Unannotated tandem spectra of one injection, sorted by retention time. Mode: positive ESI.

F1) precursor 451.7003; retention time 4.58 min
mz = [89.060, 103.076, 107.084, 117.094, 133.086, 139.063, 147.103, 161.114, 177.112, 182.089, 225.109, 239.150, 245.135, 257.080, 304.181, 304.927, 333.810, 414.669, 418.337, 433.215, 449.232, 449.813]
I = [43, 100, 47, 47, 43, 28, 37, 53, 49, 34, 32, 32, 29, 28, 33, 34, 32, 28, 35, 37, 36, 29]

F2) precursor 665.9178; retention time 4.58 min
mz = [103.075, 117.090, 124.079, 131.072, 147.100, 161.121, 161.146, 190.042, 221.113, 245.135, 257.142, 314.186, 327.207, 437.258, 509.126, 542.287, 655.380, 662.492, 663.372, 663.436, 663.472, 663.937]
I = [74, 58, 60, 82, 100, 38, 36, 36, 46, 47, 38, 45, 40, 39, 46, 37, 58, 65, 39, 59, 48, 93]

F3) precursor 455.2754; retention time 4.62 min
mz = [89.059, 103.076, 117.091, 133.091, 147.101, 165.102, 172.107, 199.099, 205.144, 216.137, 249.183, 351.831, 362.863, 403.239, 407.249, 426.844, 431.261, 452.257, 452.763, 452.959, 453.766, 455.274]
I = [18, 20, 14, 12, 21, 5, 5, 6, 6, 6, 5, 6, 5, 8, 6, 5, 6, 7, 6, 5, 6, 100]

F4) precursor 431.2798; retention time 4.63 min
mz = [102.071, 103.077, 117.091, 133.086, 147.102, 157.088, 161.117, 177.116, 180.107, 187.116, 202.118, 205.149, 231.121, 238.147, 241.143, 242.275, 262.206, 278.853, 280.180, 285.150, 324.858, 396.882]
I = [29, 33, 100, 62, 54, 22, 79, 42, 27, 32, 35, 20, 20, 28, 26, 23, 23, 22, 32, 28, 27, 28]

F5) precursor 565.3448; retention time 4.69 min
mz = [89.062, 103.076, 104.078, 117.093, 118.087, 133.085, 147.104, 161.128, 177.117, 191.128, 209.137, 247.877, 269.159, 324.340, 326.218, 371.352, 388.890, 419.858, 562.326, 562.851, 563.370, 565.337]
I = [2, 21, 2, 4, 2, 4, 5, 3, 4, 3, 3, 3, 2, 2, 2, 2, 3, 2, 4, 13, 8, 100]

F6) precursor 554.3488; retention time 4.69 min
mz = [89.060, 103.076, 104.078, 117.091, 131.112, 133.085, 147.102, 148.106, 161.118, 177.112, 179.130, 199.093, 205.156, 221.138, 231.137, 235.157, 244.159, 297.189, 311.204, 325.216, 381.245, 552.302]
I = [28, 100, 13, 69, 9, 37, 84, 17, 21, 47, 10, 8, 9, 11, 9, 13, 9, 11, 12, 9, 9, 11]

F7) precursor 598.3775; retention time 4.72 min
mz = [87.081, 89.058, 103.075, 117.091, 131.110, 133.087, 147.104, 148.102, 161.117, 177.110, 191.130, 202.120, 216.044, 223.169, 235.153, 297.190, 341.213, 371.226, 385.252, 402.656, 499.413, 590.807]
I = [10, 15, 100, 41, 14, 32, 24, 9, 18, 31, 29, 10, 12, 11, 10, 9, 10, 10, 11, 9, 9, 9]

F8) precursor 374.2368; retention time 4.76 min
mz = [160.986, 163.026, 214.256, 228.126, 247.247, 256.104, 267.024, 276.114, 277.158, 281.329, 284.146, 297.261, 305.901, 311.886, 346.676, 351.359, 360.902, 372.289, 374.234]
I = [7, 4, 6, 3, 3, 5, 3, 5, 3, 5, 3, 1, 3, 6, 5, 4, 6, 3, 100]

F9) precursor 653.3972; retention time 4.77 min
mz = [89.060, 103.073, 117.094, 131.108, 133.083, 223.105, 267.168, 268.157, 281.199, 299.186, 305.849, 390.837, 420.837, 478.325, 502.464, 511.274, 521.294, 617.798, 630.203, 650.393, 651.175, 651.408]
I = [72, 64, 71, 73, 75, 86, 56, 91, 62, 55, 55, 57, 57, 70, 64, 56, 76, 58, 57, 57, 87, 100]

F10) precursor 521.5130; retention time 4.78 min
mz = [103.076, 112.999, 117.092, 133.084, 177.115, 239.144, 241.902, 277.214, 306.909, 308.919, 376.887, 395.484, 399.100, 418.822, 446.822, 449.288, 464.314, 498.508, 498.993, 502.335, 507.502, 519.333]
I = [100, 38, 27, 62, 28, 27, 18, 18, 21, 25, 18, 28, 19, 21, 21, 21, 18, 91, 20, 18, 40, 62]

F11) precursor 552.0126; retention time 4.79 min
mz = [87.054, 103.076, 123.079, 131.072, 147.104, 177.108, 194.122, 221.139, 233.100, 261.144, 284.185, 301.160, 313.836, 318.887, 333.345, 349.197, 393.864, 405.176, 440.306, 442.481, 491.786, 530.776]
I = [25, 100, 25, 24, 45, 26, 23, 28, 22, 23, 22, 31, 25, 31, 22, 22, 28, 35, 22, 23, 24, 31]

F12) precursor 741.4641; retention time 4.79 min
mz = [86.067, 87.044, 167.072, 216.104, 312.153, 334.825, 373.307, 418.830, 434.215, 443.769, 488.809, 507.798, 561.002, 622.205, 663.731, 693.574, 698.334, 699.428, 721.011, 724.978, 737.987, 738.967]
I = [76, 56, 69, 61, 56, 94, 79, 98, 52, 100, 53, 72, 53, 68, 92, 64, 62, 56, 57, 52, 74, 79]

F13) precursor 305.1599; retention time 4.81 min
mz = [92.069, 97.096, 109.096, 173.049, 213.880, 245.078, 266.120, 275.125, 276.939, 287.199, 305.157]
I = [4, 4, 5, 6, 6, 5, 5, 4, 6, 4, 100]

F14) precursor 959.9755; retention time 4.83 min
mz = [170.061, 321.291, 355.153, 386.239, 386.293, 429.370, 452.510, 621.175, 631.209, 718.372, 752.776, 761.385, 770.072, 773.290, 780.172, 788.726, 789.999, 797.118, 802.837, 867.952, 958.002, 959.970]
I = [19, 17, 20, 20, 16, 16, 21, 20, 16, 20, 15, 15, 18, 15, 17, 21, 26, 25, 17, 21, 17, 100]

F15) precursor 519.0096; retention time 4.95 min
mz = [89.060, 91.067, 103.078, 117.091, 149.101, 161.121, 177.110, 189.112, 235.158, 246.153, 248.126, 283.160, 395.474, 434.217, 485.292, 498.238, 498.493, 499.826, 507.496, 508.014, 509.488, 516.529]
I = [29, 30, 35, 71, 35, 31, 59, 30, 32, 38, 33, 34, 30, 29, 46, 30, 100, 37, 31, 57, 44, 81]

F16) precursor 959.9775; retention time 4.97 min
mz = [181.054, 273.079, 282.245, 308.900, 325.248, 338.269, 380.126, 395.671, 428.862, 495.240, 531.171, 583.354, 603.320, 730.640, 745.223, 892.910, 914.004, 921.996, 943.437, 951.045, 958.008, 959.966]
I = [21, 12, 16, 11, 20, 11, 16, 19, 11, 12, 14, 20, 21, 13, 16, 14, 12, 12, 11, 11, 11, 100]

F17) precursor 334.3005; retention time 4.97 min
mz = [159.120, 189.048, 195.058, 257.062, 283.103, 287.790, 288.033, 290.954, 297.273, 312.172, 316.281, 325.191, 332.308, 332.344, 334.301]
I = [25, 31, 38, 29, 32, 43, 21, 24, 29, 40, 26, 4, 29, 17, 100]

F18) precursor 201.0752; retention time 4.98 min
mz = [184.948, 201.076]
I = [8, 100]

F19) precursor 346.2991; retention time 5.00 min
mz = [134.080, 233.050, 251.080, 255.013, 299.904, 301.019, 309.826, 311.146, 316.674, 324.385, 327.180, 327.222, 328.113, 334.128, 338.910, 344.268]
I = [61, 47, 45, 38, 61, 100, 36, 12, 19, 42, 29, 33, 50, 80, 68, 72]

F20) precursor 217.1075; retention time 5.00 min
mz = [174.970]
I = [100]

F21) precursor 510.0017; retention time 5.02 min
mz = [89.061, 101.062, 103.075, 117.090, 133.085, 147.103, 176.120, 177.112, 191.130, 192.132, 205.139, 220.119, 223.124, 225.135, 253.148, 321.937, 360.210, 471.953, 485.544, 507.302, 507.493, 507.998]
I = [63, 21, 100, 27, 72, 72, 14, 31, 20, 14, 17, 13, 14, 15, 19, 21, 13, 13, 12, 21, 28, 25]

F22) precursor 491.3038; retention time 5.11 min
mz = [75.072, 89.058, 101.060, 103.075, 117.093, 131.104, 147.101, 161.123, 175.133, 177.116, 221.136, 238.131, 243.093, 249.123, 379.346, 383.667, 448.777, 480.809, 483.848, 488.822, 489.301, 491.299]
I = [4, 10, 4, 13, 9, 6, 8, 7, 5, 5, 5, 3, 4, 4, 4, 4, 4, 4, 4, 10, 9, 100]

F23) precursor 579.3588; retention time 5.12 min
mz = [89.074, 103.077, 117.091, 118.097, 133.088, 147.102, 159.117, 161.114, 171.121, 175.132, 177.112, 187.113, 189.110, 191.125, 194.121, 247.085, 375.184, 553.964, 576.332, 576.875, 577.368, 579.352]
I = [3, 9, 7, 3, 6, 5, 3, 4, 3, 6, 4, 3, 3, 5, 3, 3, 3, 3, 5, 16, 8, 100]

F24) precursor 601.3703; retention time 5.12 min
mz = [101.060, 103.076, 117.090, 129.076, 135.104, 191.130, 211.128, 234.075, 235.089, 253.752, 303.072, 309.208, 393.992, 430.847, 443.266, 465.835, 496.294, 591.305, 598.888, 599.341, 599.392, 601.367]
I = [4, 12, 15, 4, 4, 4, 4, 5, 4, 4, 4, 5, 4, 5, 4, 6, 4, 4, 13, 7, 6, 100]

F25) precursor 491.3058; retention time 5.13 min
mz = [89.058, 101.064, 103.075, 117.089, 129.091, 131.107, 133.087, 147.101, 148.113, 161.118, 177.118, 182.108, 205.144, 231.138, 297.199, 351.125, 435.696, 464.307, 471.517, 488.809, 489.335, 491.301]
I = [5, 6, 7, 8, 5, 7, 17, 5, 6, 6, 7, 6, 10, 6, 6, 5, 6, 6, 6, 11, 6, 100]

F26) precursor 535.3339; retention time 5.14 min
mz = [89.060, 101.060, 103.077, 117.093, 162.110, 165.102, 168.095, 174.117, 177.114, 251.132, 266.848, 304.179, 317.188, 348.054, 382.314, 479.802, 508.837, 532.318, 532.808, 532.847, 533.280, 533.329]
I = [64, 46, 100, 67, 34, 48, 47, 43, 52, 34, 39, 40, 43, 40, 43, 56, 44, 70, 45, 58, 48, 65]

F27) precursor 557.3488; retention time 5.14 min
mz = [117.090, 121.085, 131.104, 145.122, 161.116, 201.132, 205.161, 244.163, 308.943, 332.885, 360.084, 464.986, 471.065, 483.793, 490.950, 496.823, 499.241, 519.320, 521.315, 554.852, 555.365, 555.669]
I = [100, 57, 88, 51, 55, 75, 51, 77, 53, 52, 58, 48, 48, 56, 55, 56, 56, 63, 69, 74, 77, 84]

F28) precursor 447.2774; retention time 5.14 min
mz = [103.082, 104.081, 117.093, 131.105, 161.117, 177.117, 194.117, 194.906, 235.903, 348.799, 375.814, 407.364, 411.908, 418.239, 419.840, 431.251, 432.317, 436.068, 442.290, 444.768, 444.855, 447.278]
I = [11, 14, 17, 15, 16, 12, 16, 10, 15, 12, 11, 12, 11, 13, 17, 18, 12, 14, 11, 19, 14, 100]

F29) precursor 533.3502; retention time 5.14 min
mz = [89.061, 95.010, 101.059, 103.075, 115.077, 117.091, 131.108, 133.086, 147.104, 175.110, 175.129, 257.147, 301.130, 333.210, 357.199, 455.282, 475.261, 507.506, 508.007, 510.988, 518.991, 533.349]
I = [41, 43, 44, 72, 38, 100, 92, 63, 92, 40, 75, 49, 46, 38, 48, 38, 70, 79, 92, 41, 40, 97]

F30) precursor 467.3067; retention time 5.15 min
mz = [103.077, 195.065, 203.117, 244.148, 253.149, 259.164, 304.186, 307.210, 340.379, 341.404, 345.211, 349.162, 354.920, 374.843, 378.996, 379.877, 409.797, 430.853, 441.256, 446.871, 450.859, 455.203]
I = [90, 60, 58, 55, 56, 57, 59, 56, 65, 81, 73, 61, 64, 63, 59, 63, 71, 58, 55, 100, 55, 66]

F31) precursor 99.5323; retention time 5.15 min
mz = [79.041, 87.005, 88.023, 97.028]
I = [10, 67, 65, 100]

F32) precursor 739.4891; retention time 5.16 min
mz = [83.085, 103.075, 104.079, 123.041, 123.084, 375.175, 464.738, 471.219, 543.303, 581.005, 586.734, 588.819, 599.229, 613.079, 616.473, 624.237, 666.363, 689.935, 733.043, 736.448, 737.452, 739.479]
I = [4, 6, 3, 5, 4, 4, 4, 4, 3, 3, 3, 3, 3, 7, 4, 3, 5, 3, 4, 4, 4, 100]

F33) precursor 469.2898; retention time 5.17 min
mz = [89.057, 117.093, 133.090, 147.115, 177.165, 191.127, 193.158, 233.170, 257.134, 283.144, 291.110, 301.064, 355.898, 361.882, 372.893, 374.206, 394.829, 419.834, 452.387, 466.802, 467.277, 469.286]
I = [100, 44, 64, 34, 34, 50, 33, 47, 42, 52, 37, 39, 39, 40, 45, 57, 39, 46, 35, 37, 58, 56]

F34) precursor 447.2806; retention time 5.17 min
mz = [85.067, 133.081, 173.095, 191.138, 251.060, 259.082, 279.119, 301.150, 362.378, 375.867, 382.308, 398.826, 400.324, 400.366, 402.224, 408.280, 426.669, 428.842, 429.335, 430.859, 445.296, 447.280]
I = [33, 89, 44, 30, 48, 34, 29, 29, 30, 42, 42, 28, 35, 40, 46, 28, 32, 83, 28, 38, 43, 100]

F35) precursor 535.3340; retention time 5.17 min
mz = [103.074, 117.119, 119.070, 119.088, 121.087, 133.086, 133.114, 134.089, 147.100, 148.106, 177.111, 191.135, 224.129, 262.910, 361.002, 364.242, 380.857, 394.893, 395.267, 398.851, 525.775, 535.327]
I = [100, 15, 15, 14, 13, 46, 13, 20, 46, 15, 42, 22, 13, 18, 15, 14, 16, 17, 13, 20, 15, 55]

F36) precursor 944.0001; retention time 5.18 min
mz = [119.087, 214.984, 227.078, 355.033, 423.170, 440.995, 460.360, 481.162, 571.834, 664.098, 712.422, 739.477, 743.704, 768.224, 779.696, 821.523, 863.449, 913.648, 927.459, 929.467, 940.062, 943.993]
I = [10, 8, 5, 11, 8, 10, 9, 8, 14, 6, 8, 12, 15, 15, 9, 7, 6, 7, 11, 6, 7, 100]

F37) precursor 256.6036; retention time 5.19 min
mz = [95.048, 107.083, 119.090, 135.082, 147.038, 156.073, 161.015, 162.041, 169.052, 181.018, 185.008, 201.089, 203.022, 209.051, 211.044, 227.083, 228.097, 236.092, 238.094, 245.092, 254.100, 255.097]
I = [18, 24, 22, 100, 22, 18, 18, 24, 85, 24, 21, 27, 19, 33, 18, 29, 46, 83, 21, 74, 84, 21]

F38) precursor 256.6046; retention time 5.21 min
mz = [98.974, 128.982, 156.076, 159.001, 169.057, 170.050, 176.080, 177.101, 178.061, 184.883, 199.069, 203.026, 209.045, 239.148, 241.914, 245.093, 251.059]
I = [36, 40, 66, 50, 58, 45, 46, 30, 48, 25, 32, 40, 5, 41, 16, 100, 27]

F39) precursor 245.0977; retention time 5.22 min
mz = [125.094, 214.150, 219.071, 223.152, 230.815, 235.076, 245.100]
I = [15, 25, 12, 35, 4, 10, 100]

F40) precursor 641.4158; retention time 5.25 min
mz = [89.059, 101.058, 103.075, 117.091, 131.109, 147.102, 148.107, 161.120, 175.135, 177.112, 180.107, 191.128, 205.143, 216.135, 219.161, 235.156, 238.149, 239.146, 253.169, 608.382, 639.367, 639.853]
I = [11, 9, 100, 62, 23, 55, 10, 35, 11, 28, 14, 23, 12, 22, 13, 17, 10, 11, 14, 9, 14, 9]

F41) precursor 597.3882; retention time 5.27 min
mz = [87.082, 89.061, 103.077, 104.081, 117.091, 131.069, 131.107, 133.087, 143.104, 147.102, 161.117, 177.111, 191.129, 205.147, 231.141, 249.173, 263.185, 267.182, 289.167, 564.335, 595.339, 595.836]
I = [9, 41, 100, 9, 88, 12, 25, 42, 10, 77, 48, 27, 27, 9, 14, 17, 9, 14, 10, 11, 13, 10]

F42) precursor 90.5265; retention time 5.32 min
mz = [79.019, 88.019]
I = [100, 6]

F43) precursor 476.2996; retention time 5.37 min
mz = [81.030, 103.074, 117.091, 133.092, 136.093, 147.101, 177.111, 178.117, 179.116, 191.133, 205.146, 238.151, 243.126, 244.806, 281.836, 386.993, 396.852, 411.872, 452.156, 473.290, 473.795, 476.296]
I = [9, 30, 20, 8, 8, 23, 23, 9, 8, 8, 15, 13, 8, 8, 9, 9, 10, 8, 8, 11, 9, 100]

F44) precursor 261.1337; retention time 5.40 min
mz = [214.954, 252.013, 261.133]
I = [8, 10, 100]

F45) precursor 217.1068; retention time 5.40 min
mz = [105.034, 105.067, 106.035, 160.992, 161.993, 179.001, 197.015, 204.052, 215.024, 217.106]
I = [24, 6, 4, 9, 5, 9, 7, 7, 18, 100]

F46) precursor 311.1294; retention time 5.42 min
mz = [87.041, 142.939, 144.933, 149.131, 160.949, 184.897, 210.839, 231.152, 235.170, 240.026, 268.258, 291.207, 300.908, 311.126]
I = [7, 13, 6, 5, 5, 14, 5, 6, 9, 7, 9, 5, 6, 100]

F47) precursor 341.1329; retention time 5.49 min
mz = [107.084, 136.917, 154.930, 155.000, 172.945, 190.959, 208.969, 210.892, 222.876, 228.903, 240.222, 257.017, 265.879, 285.281, 302.146, 339.200, 339.251, 341.128]
I = [7, 9, 7, 8, 27, 21, 22, 13, 11, 8, 7, 8, 10, 10, 10, 6, 11, 100]

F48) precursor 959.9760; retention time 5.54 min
mz = [103.075, 225.068, 391.172, 414.784, 464.670, 467.095, 512.803, 531.246, 607.570, 609.182, 615.090, 633.207, 643.995, 715.740, 719.400, 775.164, 823.872, 834.965, 857.867, 900.384, 956.955, 959.976]
I = [30, 19, 17, 19, 23, 23, 21, 20, 23, 18, 23, 20, 15, 24, 23, 18, 21, 26, 19, 20, 24, 100]

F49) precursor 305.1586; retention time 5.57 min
mz = [87.044, 192.069, 203.909, 213.086, 295.911, 305.156]
I = [8, 7, 9, 8, 11, 100]

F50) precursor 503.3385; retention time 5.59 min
mz = [87.080, 89.114, 101.061, 103.076, 104.082, 117.091, 118.092, 133.089, 143.111, 147.101, 161.126, 175.137, 178.119, 191.129, 221.074, 282.163, 335.807, 347.197, 380.206, 389.857, 431.261, 503.345]
I = [28, 17, 30, 44, 21, 100, 20, 62, 21, 64, 21, 18, 14, 42, 16, 21, 14, 21, 14, 18, 23, 25]

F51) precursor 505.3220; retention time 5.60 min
mz = [101.058, 103.076, 117.091, 131.109, 133.084, 147.102, 161.120, 167.118, 169.122, 173.092, 176.138, 191.125, 193.144, 205.139, 216.140, 235.156, 267.178, 301.164, 329.196, 502.301, 503.308, 505.316]
I = [7, 31, 34, 7, 13, 18, 9, 9, 8, 11, 8, 10, 11, 11, 9, 13, 8, 12, 8, 11, 14, 100]

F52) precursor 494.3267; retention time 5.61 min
mz = [89.059, 103.075, 104.078, 117.092, 133.086, 147.102, 171.067, 177.116, 179.116, 189.180, 191.130, 194.120, 205.153, 217.113, 231.228, 263.188, 299.191, 337.228, 372.210, 400.429, 404.245, 447.257]
I = [30, 67, 25, 68, 81, 100, 21, 34, 19, 19, 27, 31, 19, 23, 20, 27, 22, 27, 21, 23, 19, 24]

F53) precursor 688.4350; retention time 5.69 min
mz = [103.075, 162.113, 172.105, 271.163, 273.850, 307.212, 353.832, 355.171, 358.992, 402.324, 448.312, 457.293, 478.329, 497.837, 551.779, 566.232, 602.243, 622.862, 685.397, 685.945, 686.461, 688.432]
I = [13, 8, 5, 5, 5, 5, 7, 5, 6, 5, 6, 5, 7, 5, 6, 5, 6, 5, 6, 16, 7, 100]

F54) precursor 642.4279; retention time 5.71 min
mz = [87.077, 89.065, 101.099, 103.072, 117.091, 205.147, 214.054, 394.979, 426.854, 440.807, 466.753, 477.825, 488.293, 519.295, 526.775, 530.795, 595.421, 624.214, 639.011, 639.388, 640.859, 642.428]
I = [50, 51, 45, 74, 100, 69, 53, 46, 52, 45, 51, 54, 45, 78, 45, 50, 56, 45, 48, 56, 78, 47]

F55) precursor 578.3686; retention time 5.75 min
mz = [101.064, 103.076, 117.093, 147.100, 161.117, 173.128, 177.113, 315.175, 389.208, 412.266, 421.235, 434.282, 455.314, 497.434, 523.809, 527.640, 558.439, 575.345, 575.901, 576.402, 576.525, 578.365]
I = [5, 14, 21, 7, 5, 6, 8, 7, 4, 5, 4, 6, 4, 4, 4, 4, 10, 5, 12, 11, 6, 100]

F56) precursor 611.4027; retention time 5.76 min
mz = [87.082, 89.059, 90.064, 103.075, 133.086, 147.100, 161.118, 175.138, 177.113, 191.136, 227.200, 271.149, 399.278, 409.832, 458.833, 460.807, 489.272, 498.317, 550.325, 550.494, 609.345, 609.856]
I = [37, 35, 33, 46, 75, 33, 100, 40, 44, 32, 32, 33, 36, 38, 33, 39, 61, 36, 32, 34, 45, 40]

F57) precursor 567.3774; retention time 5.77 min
mz = [103.078, 117.091, 131.108, 133.092, 145.084, 147.102, 161.124, 165.107, 175.138, 216.124, 235.140, 245.157, 275.862, 283.178, 332.980, 458.743, 473.020, 500.965, 506.855, 565.347, 565.638, 565.657]
I = [94, 62, 100, 40, 27, 81, 28, 30, 38, 36, 29, 30, 40, 29, 28, 29, 29, 29, 28, 29, 29, 27]

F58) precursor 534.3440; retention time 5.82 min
mz = [109.075, 117.092, 131.106, 133.083, 161.115, 209.127, 251.157, 254.910, 277.127, 285.160, 297.179, 342.120, 351.183, 466.755, 481.488, 499.263, 509.494, 516.320, 527.097, 531.849, 532.346, 534.339]
I = [11, 36, 7, 12, 7, 9, 7, 8, 9, 8, 12, 8, 7, 7, 8, 8, 8, 8, 8, 10, 8, 100]

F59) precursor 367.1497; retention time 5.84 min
mz = [182.980, 225.156, 233.069, 249.139, 259.156, 261.173, 269.128, 269.154, 269.185, 279.190, 287.191, 289.206, 302.211, 305.203, 306.210, 306.246, 313.134, 322.115, 342.175, 349.152, 365.240, 367.145]
I = [12, 10, 8, 9, 10, 12, 8, 7, 10, 11, 40, 8, 9, 29, 12, 8, 12, 9, 10, 8, 8, 100]

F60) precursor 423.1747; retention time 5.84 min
mz = [126.092, 248.135, 277.013, 287.170, 296.294, 303.162, 308.070, 324.811, 324.915, 351.126, 353.127, 354.883, 355.164, 369.153, 377.265, 387.149, 405.164, 406.167, 421.201, 421.251, 421.336, 423.171]
I = [18, 16, 24, 28, 17, 27, 14, 15, 16, 22, 16, 20, 17, 18, 16, 54, 100, 37, 19, 26, 73, 82]

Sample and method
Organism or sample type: Homo sapiens
MS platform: maXis
Extract: ethanol-water 1:1
Clinical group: healthy
Method: C18 reverse phase, ESI positive, maXis
Material: facial skin swab
Project: Shiseido skin samples
Repository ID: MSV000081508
